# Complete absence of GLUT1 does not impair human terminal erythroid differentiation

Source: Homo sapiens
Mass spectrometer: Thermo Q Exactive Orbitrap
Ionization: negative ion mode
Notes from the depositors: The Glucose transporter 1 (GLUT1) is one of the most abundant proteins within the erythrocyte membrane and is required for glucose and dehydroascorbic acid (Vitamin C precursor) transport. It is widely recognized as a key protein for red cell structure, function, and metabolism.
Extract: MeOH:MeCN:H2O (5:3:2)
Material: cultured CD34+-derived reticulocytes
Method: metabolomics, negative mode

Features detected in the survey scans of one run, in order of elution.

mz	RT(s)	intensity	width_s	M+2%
358.858	57	1.8e3	6	-
134.893	58	3.2e4	4	-
117.927	58	2.1e4	11	-
302.890	58	4.9e3	18	-
270.942	58	3.7e3	28	-
171.026	58	3.0e3	18	-
310.935	58	2.7e3	10	-
360.849	58	2.2e3	9	-
135.920	58	1.9e3	8	-
197.042	58	1.8e3	4	-
92.926	58	1.6e4	10	-
204.913	58	1.6e4	25	-
228.931	58	1.1e4	34	-
160.948	58	4.8e3	13	-
342.883	58	3.8e3	18	-
236.861	58	2.5e3	18	-
304.862	58	2.4e3	10	-
198.040	58	2.3e3	11	-
158.089	58	2.0e3	6	-
163.060	58	1.8e3	7	-
164.963	58	1.5e3	5	-
220.960	58	1.5e3	4	-
392.881	59	2.9e3	20	-
342.825	59	2.3e3	16	-
72.968	59	2.0e3	21	-
188.938	59	6.4e3	26	-
240.946	59	1.9e3	9	-
246.890	59	1.8e3	5	-
174.001	59	1.5e3	8	-
260.872	59	1.4e3	5	-
116.958	60	6.6e3	27	-
304.848	60	3.4e3	17	-
101.979	60	3.0e3	34	-
382.818	60	2.4e3	10	-
418.129	60	2.3e3	5	-
352.862	60	2.0e3	5	-
97.028	60	1.8e3	6	-
206.911	60	1.6e3	6	-
410.812	60	1.6e3	5	-
127.075	60	1.6e3	3	-
114.933	60	1.2e4	21	-
176.983	60	7.9e3	35	-
326.851	60	5.8e3	19	-
326.909	60	5.5e3	18	-
118.950	60	5.1e3	18	-
200.923	60	3.0e3	28	-
302.948	60	2.5e3	17	-
176.935	60	2.4e3	14	-
392.150	60	2.2e3	3	-
408.829	60	1.7e3	8	-
248.996	60	1.6e3	3	-
260.880	61	7.6e3	24	-
132.980	61	2.9e3	7	-
90.934	61	2.6e3	18	-
144.974	61	2.4e3	5	-
96.921	61	2.0e3	8	-
262.878	61	1.7e3	3	-
184.949	61	3.2e3	27	-
142.948	61	2.0e3	4	-
161.035	61	2.0e3	12	-
334.897	62	2.8e3	20	-
180.951	62	2.5e3	14	-
202.912	62	1.7e3	12	-
74.990	62	1.6e3	15	-
83.049	62	1.5e3	7	-
172.928	62	2.8e3	23	-
236.887	62	1.6e3	25	-
164.977	62	1.5e3	4	-
216.863	62	1.5e3	4	-
208.926	62	1.4e3	4	-
199.006	63	3.8e3	9	-
123.007	63	2.2e3	7	-
286.974	63	1.8e3	20	-
154.883	63	1.6e3	6	-
656.160	63	1.2e3	4	-
134.972	63	6.0e3	14	-
125.023	63	1.8e3	7	-
370.935	63	1.7e3	12	-
130.086	64	1.8e3	6	-
224.900	64	1.7e3	9	-
146.960	64	2.0e4	9	-
260.849	65	3.2e3	17	-
236.918	65	2.7e3	10	-
238.900	65	2.0e3	9	-
261.025	65	1.6e3	4	-
152.885	65	1.6e3	4	-
418.858	65	1.4e3	3	-
256.959	65	4.2e3	19	-
168.972	65	2.4e3	13	-
747.135	65	2.3e3	8	-
183.102	65	2.2e3	4	-
200.954	65	2.0e3	17	-
264.952	65	1.7e3	4	-
172.022	65	1.7e3	18	-
127.075	65	1.6e3	5	-
118.929	66	4.5e3	3	-
129.016	66	3.4e3	51	-
82.028	66	2.6e3	11	-
125.034	66	2.5e3	12	-
145.049	66	2.2e3	3	-
186.953	66	1.8e3	17	-
282.936	66	1.7e3	7	-
201.112	66	1.7e3	10	-
346.056	66	1.6e3	3	-
242.872	66	1.4e3	4	-
731.178	66	1.2e3	5	-
222.871	66	4.3e3	28	-
232.059	66	2.6e3	13	-
280.920	66	2.3e3	5	-
159.938	66	2.0e3	7	-
296.951	66	1.9e3	14	-
191.019	66	1.9e3	4	-
671.099	66	1.6e3	12	-
351.203	66	1.3e3	5	-
200.889	67	1.6e3	18	-
236.870	67	1.5e3	7	-
508.122	67	1.5e3	7	-
432.873	67	1.4e3	8	-
135.920	67	1.4e3	4	-
581.140	67	1.4e3	10	-
146.960	68	2.5e4	3	-
115.919	68	1.7e4	25	-
134.972	68	6.4e3	4	-
268.924	68	3.0e3	24	-
211.999	68	2.6e3	18	-
189.112	68	2.5e3	14	-
198.970	68	2.1e3	9	-
96.008	68	1.3e3	3	-
164.977	69	1.9e3	7	-
177.985	69	1.8e3	7	-
113.059	69	1.9e3	9	-
305.197	69	1.4e3	10	-
803.106	70	2.1e3	13	-
147.044	70	1.7e3	4	-
224.032	70	1.7e3	8	-
522.083	70	1.7e3	4	-
158.969	70	1.3e3	7	-
164.071	71	1.8e4	10	-
160.892	71	1.1e4	49	-
156.894	71	1.0e4	51	-
130.086	71	2.2e3	11	-
167.019	71	2.1e3	20	-
656.160	71	2.0e3	2	-
211.039	71	1.8e3	10	-
209.004	71	1.8e3	5	-
238.954	71	1.7e3	4	-
125.023	71	1.7e3	4	-
266.941	71	1.6e3	10	-
241.062	71	1.4e3	9	-
144.110	71	1.3e3	4	-
116.971	71	1.8e4	11	-
162.892	71	1.4e4	53	-
161.893	71	6.7e3	31	-
118.925	71	4.6e3	20	-
82.028	71	2.7e3	10	-
351.203	71	1.5e3	4	-
93.000	71	1.5e3	5	-
228.205	71	1.2e3	5	-
138.940	72	3.0e3	17	-
596.101	72	3.0e3	11	-
156.065	72	2.2e3	21	-
154.883	72	1.9e3	17	-
282.936	72	1.9e3	8	-
416.842	72	1.9e3	12	-
182.988	72	1.8e3	32	-
291.943	72	1.8e3	9	-
200.969	72	1.5e3	11	-
120.895	72	1.4e3	4	-
206.949	72	1.3e3	6	-
132.980	72	6.8e3	10	-
164.962	72	1.7e3	24	-
149.060	72	1.6e3	21	-
144.974	72	1.4e3	4	-
196.946	72	1.4e3	7	-
123.055	72	1.4e3	13	-
111.044	72	1.4e3	5	-
122.966	73	3.7e3	32	-
178.902	73	3.5e3	37	-
161.099	73	2.2e3	23	-
294.904	73	2.0e3	13	-
196.868	73	2.0e3	39	-
298.047	73	1.8e3	4	-
118.931	73	1.8e3	5	-
99.044	73	1.6e3	5	-
108.936	73	1.6e3	7	-
91.028	73	1.4e3	13	-
240.945	73	1.8e3	7	-
237.871	74	2.9e3	30	-
280.920	74	2.0e3	5	-
114.933	74	1.2e4	6	-
88.986	74	1.8e3	5	-
115.002	74	1.6e3	11	-
145.999	74	1.4e3	8	-
120.895	75	1.5e3	3	-
164.034	75	1.3e3	3	-
113.034	75	2.1e3	31	-
96.975	76	2.1e3	35	-
214.939	76	2.0e3	36	-
140.985	76	1.4e3	12	-
88.002	76	1.3e3	3	-
